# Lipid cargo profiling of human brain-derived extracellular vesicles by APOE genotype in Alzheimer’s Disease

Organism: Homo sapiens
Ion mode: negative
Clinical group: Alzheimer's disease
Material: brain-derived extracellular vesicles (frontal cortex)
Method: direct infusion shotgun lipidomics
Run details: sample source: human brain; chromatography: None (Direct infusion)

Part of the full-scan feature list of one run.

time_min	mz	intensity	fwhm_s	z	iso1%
2.62	769.573	9.3e4	5	-	-
2.63	890.603	1.1e5	7	-	-
2.63	813.586	9.2e4	3	-	-
2.63	656.512	9.0e4	2	-	-
2.63	798.566	8.8e4	12	-	-
2.64	851.564	9.9e4	4	-	-
2.64	643.449	9.1e4	5	-	-
2.65	859.629	9.5e4	5	-	-
2.69	610.452	1.2e5	9	-	-
2.69	876.590	1.1e5	10	-	-
2.69	811.570	1.0e5	16	-	-
2.69	904.950	9.3e4	18	-	-
2.70	778.518	1.3e5	32	-	-
2.70	889.583	1.3e5	7	-	-
2.70	879.671	1.1e5	12	-	-
2.70	943.805	9.5e4	15	-	-
2.70	727.475	9.1e4	3	-	-
2.71	796.563	2.4e5	9	-	-
2.73	822.563	1.7e5	41	-	-
2.73	902.546	1.1e5	16	-	-
2.73	749.513	1.0e5	4	-	-
2.73	752.501	9.4e4	8	-	-
2.74	846.642	4.5e5	16	-	-
2.74	728.562	2.2e5	24	-	-
2.74	819.538	2.1e5	14	-	-
2.74	845.538	1.7e5	3	-	-
2.74	832.645	1.5e5	10	-	-
2.74	796.517	1.3e5	27	-	-
2.74	850.667	1.3e5	6	-	-
2.74	845.612	1.2e5	17	-	-
2.74	754.576	1.2e5	19	-	-
2.74	787.856	1.2e5	44	-	-
2.74	742.499	1.1e5	38	-	-
2.74	793.559	1.0e5	6	-	-
2.74	724.502	1.0e5	12	-	-
2.74	742.334	9.7e4	16	-	-
2.74	737.997	9.6e4	15	-	-
2.74	870.624	9.1e4	23	-	-
2.74	886.655	8.8e4	9	-	-
2.75	918.666	3.6e5	32	-	-
2.75	941.807	3.5e5	29	-	-
2.75	738.541	3.0e5	18	-	-
2.75	874.610	3.0e5	23	-	-
2.75	863.640	2.5e5	27	-	-
2.75	728.525	2.0e5	21	-	-
2.75	859.534	1.7e5	15	-	-
2.75	654.561	1.6e5	6	-	-
2.75	726.482	1.5e5	6	-	-
2.75	658.950	1.3e5	6	-	-
2.75	806.533	1.3e5	6	-	-
2.75	846.623	1.2e5	9	-	-
2.75	804.956	1.2e5	12	-	-
2.75	674.368	1.1e5	49	-	-
2.75	805.544	1.1e5	10	-	-
2.75	715.493	1.1e5	4	-	-
2.75	767.939	1.0e5	4	-	-
2.75	656.512	1.0e5	17	-	-
2.75	860.657	1.0e5	15	-	-
2.75	793.504	9.9e4	12	-	-
2.75	854.521	9.7e4	4	-	-
2.75	791.939	9.4e4	6	-	-
2.75	881.501	9.3e4	4	-	-
2.76	628.545	1.4e6	27	-	-
2.76	768.569	3.9e5	18	-	-
2.76	892.646	3.6e5	25	-	-
2.76	835.628	3.3e5	7	-	-
2.76	684.608	3.0e5	6	-	-
2.76	820.515	2.5e5	6	-	-
2.76	794.602	2.1e5	21	1	57
2.76	847.664	2.0e5	4	-	-
2.76	631.545	2.0e5	6	-	-
2.76	780.570	1.7e5	15	-	-
2.76	866.660	1.3e5	20	-	-
2.76	812.509	1.2e5	65	-	-
2.76	797.534	1.2e5	11	-	-
2.76	752.559	1.2e5	17	-	-
2.76	823.533	1.1e5	19	-	-
2.76	592.363	9.2e4	6	-	-
2.76	896.567	8.8e4	8	-	-
2.76	806.571	1.1e5	18	-	-
2.76	876.653	9.6e4	8	-	-
2.77	608.953	1.2e5	28	-	-
2.80	890.603	1.2e5	4	-	-
2.80	657.579	9.8e4	5	-	-
2.80	603.477	9.2e4	4	-	-
2.80	763.527	8.8e4	14	-	-
2.81	792.938	3.3e5	46	-	-
2.81	918.671	3.0e5	7	-	-
2.81	745.559	1.2e5	28	-	-
2.81	876.938	1.1e5	17	-	-
2.81	779.544	1.1e5	9	-	-
2.81	711.626	9.5e4	4	-	-
2.81	584.953	9.4e4	5	-	-
2.81	729.528	9.1e4	5	-	-
2.82	842.935	3.2e5	12	-	-
2.82	634.949	1.4e5	18	-	-
2.82	725.514	1.3e5	74	-	-
2.82	808.932	1.3e5	26	-	-
2.82	654.949	1.1e5	24	-	-
2.82	760.443	1.1e5	4	-	-
